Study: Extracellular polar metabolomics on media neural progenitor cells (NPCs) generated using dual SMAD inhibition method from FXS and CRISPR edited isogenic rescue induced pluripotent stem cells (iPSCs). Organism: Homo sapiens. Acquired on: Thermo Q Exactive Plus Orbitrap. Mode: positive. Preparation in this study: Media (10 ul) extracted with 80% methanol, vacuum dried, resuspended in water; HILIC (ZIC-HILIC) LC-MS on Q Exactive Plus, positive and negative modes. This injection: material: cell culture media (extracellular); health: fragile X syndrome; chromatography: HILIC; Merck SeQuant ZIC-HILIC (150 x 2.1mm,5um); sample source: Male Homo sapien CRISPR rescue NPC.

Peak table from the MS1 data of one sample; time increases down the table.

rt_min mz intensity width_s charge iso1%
1.42 228.134 5.3e4 26 - -
1.42 217.118 4.5e4 7 - -
1.42 192.065 3.8e4 13 - -
1.44 118.091 1.3e5 91 - -
1.44 140.071 1.1e5 30 - -
1.44 196.108 6.3e4 59 - -
1.44 233.078 5.7e4 30 - -
1.44 203.081 5.2e4 32 - -
1.44 205.108 4.7e4 38 - -
1.44 284.196 4.0e4 12 - -
1.47 130.123 3.7e5 76 - -
1.47 206.154 3.5e5 42 - -
1.47 198.149 9.9e4 92 - -
1.47 280.121 6.9e4 27 - -
1.47 206.092 6.5e4 27 - -
1.47 153.077 5.2e4 32 - -
1.47 161.128 3.7e4 14 - -
1.49 122.071 2.1e5 111 - -
1.49 136.087 2.0e5 110 - -
1.49 112.040 1.7e5 105 - -
1.49 225.131 1.1e5 48 - -
1.49 210.196 7.4e4 46 - -
1.49 175.108 6.4e4 71 - -
1.49 192.088 6.3e4 39 - -
1.49 170.092 6.1e4 14 - -
1.49 116.090 5.9e4 72 - -
1.49 112.112 5.1e4 40 - -
1.49 150.074 4.7e4 17 - -
1.49 180.065 4.6e4 19 - -
1.52 137.082 1.7e5 113 - -
1.52 87.044 6.5e4 12 - -
1.52 388.253 5.5e4 26 - -
1.52 230.150 5.2e4 23 - -
1.52 156.065 4.6e4 17 - -
1.54 461.181 9.0e4 17 - -
1.54 233.043 7.2e4 25 - -
1.54 141.138 7.1e4 58 - -
1.54 277.105 6.4e4 38 - -
1.54 75.056 5.4e4 66 - -
1.54 207.157 5.2e4 30 - -
1.54 223.165 4.8e4 19 - -
1.54 83.050 4.8e4 13 - -
1.54 147.080 4.6e4 16 - -
1.57 215.157 5.0e4 25 - -
1.57 234.185 4.9e4 58 - -
1.57 164.070 4.5e4 26 - -
1.59 181.108 5.7e4 36 - -
1.59 476.306 5.7e4 25 - -
1.59 132.056 4.6e4 14 - -
1.61 178.115 1.1e5 38 - -
1.61 136.056 7.1e4 12 - -
1.61 165.077 5.8e4 42 - -
1.61 146.165 5.7e4 75 - -
1.61 97.029 4.7e4 19 - -
1.61 170.100 3.9e4 19 - -
1.64 83.061 4.4e5 61 - -
1.64 118.082 1.1e5 56 - -
1.64 122.077 6.5e4 76 - -
1.64 182.165 5.3e4 62 - -
1.64 339.373 5.3e4 12 - -
1.64 270.109 5.0e4 19 - -
1.64 122.060 5.0e4 13 - -
1.64 120.081 4.7e4 12 - -
1.64 207.113 4.5e4 12 - -
1.64 73.085 4.1e4 16 - -
1.64 104.037 4.0e4 12 - -
1.66 178.133 1.1e5 35 - -
1.66 142.106 6.6e4 75 - -
1.66 205.097 6.4e4 16 - -
1.66 124.052 6.3e4 29 - -
1.66 196.133 5.8e4 89 - -
1.69 177.113 7.0e4 66 - -
1.69 136.067 6.5e4 13 - -
1.69 209.013 5.0e4 20 - -
1.69 141.051 4.8e4 40 - -
1.69 195.076 4.7e4 12 - -
1.69 259.190 4.6e4 7 - -
1.69 119.118 3.9e4 10 - -
1.71 339.311 1.6e5 35 - -
1.71 199.217 1.4e5 22 - -
1.71 178.116 9.1e4 19 - -
1.71 182.190 8.5e4 30 - -
1.71 203.121 7.5e4 95 - -
1.71 122.086 6.4e4 13 - -
1.71 157.045 5.5e4 9 - -
1.71 310.114 5.4e4 14 - -
1.71 239.248 5.2e4 19 - -
1.71 150.091 4.6e4 13 - -
1.71 113.090 4.2e4 16 - -
1.73 212.118 3.1e5 50 - -
1.73 211.180 1.5e5 27 - -
1.73 257.959 5.3e4 7 - -
1.73 203.139 5.3e4 20 - -
1.73 193.154 4.5e4 12 - -
1.76 497.235 4.6e4 19 - -
1.78 359.733 8.0e4 6 - -
1.81 384.581 1.2e5 7 - -
1.81 359.482 9.0e4 9 - -
1.81 177.138 3.9e4 9 - -
1.83 850.250 2.7e5 9 - -
1.83 602.462 1.9e5 6 - -
1.83 290.189 1.5e5 9 - -
1.83 434.780 1.4e5 7 - -
1.83 389.253 1.4e5 7 - -
1.85 371.101 4.5e5 9 - -
1.85 702.212 4.4e5 9 1 68
1.85 628.194 4.3e5 9 1 55
1.85 776.231 3.6e5 9 1 67
1.85 851.251 2.6e5 7 1 66
1.85 554.175 2.4e5 9 1 48
1.85 223.064 2.2e5 9 - -
1.85 924.268 2.2e5 7 1 87
1.85 445.120 2.0e5 7 - -
1.85 355.069 1.3e5 6 - -
1.85 686.180 1.0e5 6 - -
1.85 350.206 9.8e4 6 - -
1.85 663.453 9.4e4 6 - -
1.88 507.365 4.1e5 7 - -
1.88 645.469 3.4e5 9 - -
1.88 522.401 1.6e5 9 - -
1.90 485.289 4.7e5 10 - -
1.90 684.203 4.3e5 32 1 66
1.90 502.316 3.9e5 9 - -
1.90 553.407 2.2e5 14 - -
1.90 758.220 1.6e5 36 - -
1.90 552.375 1.5e5 6 - -
1.90 351.243 1.3e5 7 - -
1.90 530.347 1.1e5 7 - -
1.93 919.599 3.7e5 7 1 50
1.93 112.327 3.1e5 11 - -
1.93 392.228 2.8e5 9 - -
1.93 421.317 2.7e5 9 - -
1.93 752.489 2.6e5 10 - -
1.93 287.149 2.4e5 7 - -
1.93 293.191 2.1e5 9 - -
1.93 310.249 2.1e5 10 - -
1.93 741.483 1.4e5 17 - -
1.93 463.292 1.3e5 9 - -
1.93 806.522 9.9e4 14 - -
1.95 306.217 4.0e5 9 - -
1.95 309.217 3.5e5 10 - -
1.95 415.212 3.3e5 11 - -
1.95 709.461 3.1e5 13 - -
1.95 720.387 1.9e5 17 - -
1.95 773.504 1.7e5 11 - -
1.95 440.312 1.6e5 10 - -
1.95 291.207 1.4e5 12 - -
1.95 705.792 1.3e5 11 - -
1.97 730.475 3.0e5 13 1 48
1.97 121.065 2.9e5 12 - -
1.97 737.481 2.7e5 13 1 48
1.97 748.400 2.7e5 7 - -
1.97 712.465 2.5e5 12 1 64
1.97 726.391 2.2e5 12 - -
1.97 769.497 2.1e5 16 - -
1.97 727.475 2.1e5 16 - -
1.97 765.498 2.0e5 12 - -
1.97 745.484 1.9e5 19 - -
1.97 693.454 1.8e5 16 - -
1.97 380.254 1.6e5 6 - -
1.97 701.458 1.6e5 16 - -
1.97 799.518 1.6e5 13 - -
1.97 732.976 1.5e5 16 - -
1.97 741.393 1.4e5 13 - -
1.97 740.301 1.4e5 16 - -
1.97 706.465 1.4e5 13 2 89
1.97 724.222 1.3e5 10 - -
2.00 267.123 3.6e5 10 - -
2.00 752.397 2.2e5 12 - -
2.00 760.221 2.2e5 36 - -
2.00 470.323 1.5e5 7 - -
2.00 743.483 1.3e5 12 - -
2.00 792.514 1.1e5 14 - -
2.02 720.470 2.6e5 19 - -
2.02 243.183 2.3e5 16 - -
2.02 721.472 2.2e5 16 - -
2.02 118.065 2.1e5 23 - -
2.02 748.485 1.9e5 17 - -
2.02 710.546 1.8e5 14 - -
2.02 268.202 1.8e5 9 - -
2.02 721.719 1.8e5 9 - -
2.02 801.520 1.6e5 7 - -
2.02 777.505 1.4e5 20 - -
2.02 713.773 1.3e5 9 - -
2.02 734.933 1.3e5 12 - -
2.02 95.086 1.2e5 36 - -
2.05 467.322 2.8e5 10 - -
2.05 747.486 2.2e5 16 - -
2.05 755.489 2.0e5 12 1 77
2.05 726.474 1.9e5 13 - -
2.05 693.536 1.8e5 9 - -
2.05 720.554 1.7e5 13 - -
2.05 420.202 1.5e5 12 - -
2.05 744.213 1.4e5 6 - -
2.05 744.480 1.4e5 9 - -
2.05 723.974 1.4e5 12 - -
2.05 769.591 1.3e5 13 - -
2.05 751.030 1.2e5 9 - -
2.05 401.159 1.2e5 9 - -
2.05 710.384 9.7e4 16 - -
2.07 158.154 4.5e5 12 - -
2.07 263.149 2.4e5 7 - -
2.07 183.078 2.2e5 7 - -
2.07 703.459 1.8e5 23 - -
2.07 726.554 1.2e5 12 - -
2.09 753.491 3.0e5 20 - -
2.09 284.206 1.8e5 7 - -
2.09 288.253 1.7e5 14 - -
2.09 759.221 1.4e5 37 - -
2.09 172.170 1.1e5 10 - -
2.09 101.060 9.6e4 23 - -
2.12 760.497 2.2e5 14 - -
2.12 465.286 2.2e5 10 - -
2.12 219.123 2.0e5 7 - -
2.12 223.154 2.0e5 9 - -
2.12 353.254 1.8e5 12 - -
2.12 704.459 1.7e5 23 - -
2.12 301.075 1.7e5 10 - -
2.12 621.393 9.6e4 14 - -
2.12 137.096 9.2e4 10 - -
2.14 421.259 3.8e5 12 2 40
2.14 443.272 2.9e5 10 2 57
2.14 251.185 2.2e5 10 - -
2.14 487.299 1.4e5 12 - -
2.14 707.964 1.2e5 12 - -
2.14 164.067 1.1e5 19 - -
2.14 139.075 8.0e4 14 - -
2.17 399.246 3.0e5 10 2 38
2.17 780.457 2.3e5 10 - -
2.17 123.081 2.2e5 19 - -
2.17 379.248 1.6e5 9 - -
2.17 423.275 1.6e5 14 - -
2.17 824.484 1.6e5 9 - -
2.17 711.463 1.5e5 13 - -
2.17 377.233 1.5e5 10 - -
2.17 784.487 1.3e5 9 - -
2.17 295.088 1.3e5 16 - -
2.17 221.153 1.2e5 9 - -
2.17 728.476 1.1e5 20 - -
2.17 163.133 1.1e5 7 - -
2.19 648.380 5.3e5 12 1 37
2.19 692.406 5.0e5 12 1 38
2.19 652.411 4.5e5 13 1 32
2.19 736.432 3.3e5 12 1 34
2.19 696.437 3.1e5 16 1 29
2.19 673.411 2.4e5 12 - -
2.19 571.686 2.3e5 12 3 63
2.19 782.975 2.3e5 13 2 71
2.19 512.985 1.7e5 10 - -
2.19 826.499 1.6e5 13 - -
2.19 401.262 1.4e5 12 - -
2.19 511.327 1.3e5 17 - -
2.19 277.078 1.1e5 10 - -
2.19 368.719 7.6e4 6 - -
2.21 557.011 2.9e5 13 3 82
2.21 804.486 2.1e5 13 2 81
2.21 740.462 1.6e5 14 - -
2.21 498.310 1.5e5 12 - -
2.21 184.133 1.4e5 7 - -
2.21 169.086 1.1e5 12 - -
2.21 615.713 8.7e4 10 3 118
2.24 560.327 5.1e5 12 1 28
2.24 760.460 4.3e5 14 2 78
2.24 542.336 2.4e5 14 3 77
2.24 188.143 1.9e5 19 - -
2.24 586.362 1.8e5 17 3 121
2.24 183.101 1.5e5 12 - -
2.24 399.177 1.3e5 9 - -
2.24 394.222 1.1e5 10 - -
2.24 90.055 1.1e5 26 - -
2.24 139.018 1.0e5 20 - -
2.24 673.913 9.6e4 10 - -
2.24 98.097 9.1e4 7 - -
2.24 848.513 7.1e4 7 - -
2.24 155.107 7.0e4 14 - -
2.26 516.301 4.7e5 10 1 24
2.26 782.473 3.6e5 13 1 44
2.26 196.133 2.4e5 10 - -
2.26 527.661 2.1e5 16 3 86
2.26 518.818 1.8e5 9 - -
2.26 287.081 1.7e5 7 - -
2.26 230.248 1.1e5 9 - -
2.26 826.999 9.5e4 14 - -
2.26 217.078 9.0e4 9 - -
2.26 75.100 8.7e4 19 - -
2.26 271.165 8.7e4 6 - -
2.29 223.119 3.9e5 10 - -
2.29 540.330 3.7e5 12 2 70
2.29 193.143 2.6e5 9 - -
2.29 179.064 2.4e5 16 - -
2.29 274.274 1.9e5 13 - -
2.29 496.304 1.7e5 10 - -
2.29 601.037 1.5e5 13 3 72
2.29 513.320 1.5e5 12 - -
2.29 266.172 1.5e5 7 - -
2.29 209.138 1.4e5 9 - -
2.29 304.248 1.3e5 9 - -
2.29 99.092 1.2e5 16 - -
2.29 198.185 1.1e5 10 - -
2.29 245.101 1.0e5 9 - -
2.29 134.081 9.3e4 20 - -
2.29 207.017 9.3e4 16 - -
2.29 180.175 7.8e4 7 - -
2.29 229.143 7.4e4 9 - -
2.31 472.275 3.3e5 16 - -
2.31 158.096 2.1e5 16 - -
2.31 422.374 2.1e5 10 - -
2.31 343.295 2.1e5 10 - -
2.31 309.217 1.4e5 7 - -
2.31 202.053 1.3e5 7 - -
2.31 122.096 1.1e5 9 - -
2.31 546.488 9.1e4 16 - -
2.33 156.138 2.0e5 13 - -
2.33 165.031 1.7e5 9 - -
2.33 417.154 1.5e5 7 - -
2.33 462.212 1.1e5 6 - -
2.33 265.111 1.0e5 9 - -
2.33 125.082 9.6e4 17 - -
2.36 137.046 9.5e4 17 - -
2.36 98.060 8.7e4 9 - -
2.38 239.106 4.2e5 24 - -
2.38 327.201 3.7e5 13 - -
2.38 255.120 3.7e5 7 - -
2.38 212.164 3.1e5 7 - -
2.38 105.045 9.0e4 20 - -
2.38 213.160 7.4e4 7 - -
2.38 193.134 7.4e4 10 - -
2.38 132.066 6.1e4 6 - -
2.41 128.107 3.9e5 9 - -
2.41 188.037 3.7e5 9 - -
2.41 306.264 1.7e5 6 - -
2.41 170.117 1.2e5 9 - -
2.41 230.175 9.7e4 12 - -
2.43 194.081 3.9e5 7 - -
2.43 172.133 3.6e5 13 - -
2.43 148.052 2.3e5 9 - -
2.43 186.112 2.0e5 6 - -
2.43 126.091 1.7e5 7 - -
2.45 256.175 4.2e5 9 - -
2.45 636.379 3.4e5 16 - -
2.45 629.314 3.2e5 68 - -
2.45 402.233 3.0e5 16 - -
2.45 489.313 2.9e5 16 - -
2.45 701.334 2.7e5 13 - -
2.45 428.249 2.3e5 17 - -
2.45 446.259 2.3e5 25 - -
2.45 445.287 2.2e5 4 - -
2.45 498.363 2.2e5 7 - -
2.45 440.321 2.1e5 38 - -
2.45 768.458 1.9e5 23 - -
2.45 556.405 1.6e5 11 - -
2.45 490.285 1.4e5 7 - -
2.45 102.092 1.3e5 23 - -
2.45 198.149 1.3e5 7 - -
2.45 199.108 1.0e5 16 - -
2.48 94.065 3.3e5 16 - -
2.48 204.138 2.2e5 21 - -
2.48 444.280 2.2e5 25 - -
2.48 177.112 2.1e5 21 - -
2.48 219.122 1.9e5 72 - -
2.48 215.139 1.6e5 23 - -
2.48 98.097 1.6e5 10 - -
2.48 152.071 1.2e5 17 - -
2.50 133.086 4.6e5 10 - -
2.50 156.121 3.7e5 18 - -
2.50 296.135 3.5e5 13 - -
2.50 451.193 2.8e5 24 - -
2.50 211.180 1.7e5 16 - -
2.50 88.022 1.3e5 27 - -
2.50 724.432 1.3e5 17 - -
2.52 267.144 3.9e5 28 - -
2.52 312.165 3.1e5 11 - -
2.52 192.138 3.1e5 23 - -
2.52 481.297 2.9e5 11 - -
2.52 613.282 2.3e5 25 - -
2.52 673.339 2.1e5 14 - -
2.52 459.284 1.9e5 20 - -
2.52 228.232 1.5e5 13 - -
2.52 577.365 1.4e5 11 - -
2.55 518.317 4.0e5 37 - -
2.55 417.252 2.7e5 16 - -
2.55 356.191 2.5e5 24 - -
2.55 87.044 2.1e5 84 - -
2.55 105.111 2.0e5 11 - -
2.55 467.300 1.9e5 14 - -
2.55 152.107 1.9e5 11 - -
2.55 136.021 1.5e5 30 - -
2.55 382.279 1.2e5 14 - -
2.57 212.118 3.7e5 61 - -
2.57 414.233 3.7e5 23 - -
2.57 444.243 3.4e5 21 - -
2.57 400.217 3.3e5 23 - -
2.57 488.270 2.9e5 23 - -
2.57 221.993 2.8e5 13 - -
2.57 79.042 2.7e5 21 - -
2.57 407.167 2.7e5 24 - -
2.57 745.360 2.2e5 20 - -
2.57 161.165 2.2e5 54 - -
2.57 547.337 2.0e5 23 - -
2.57 228.172 2.0e5 8 - -
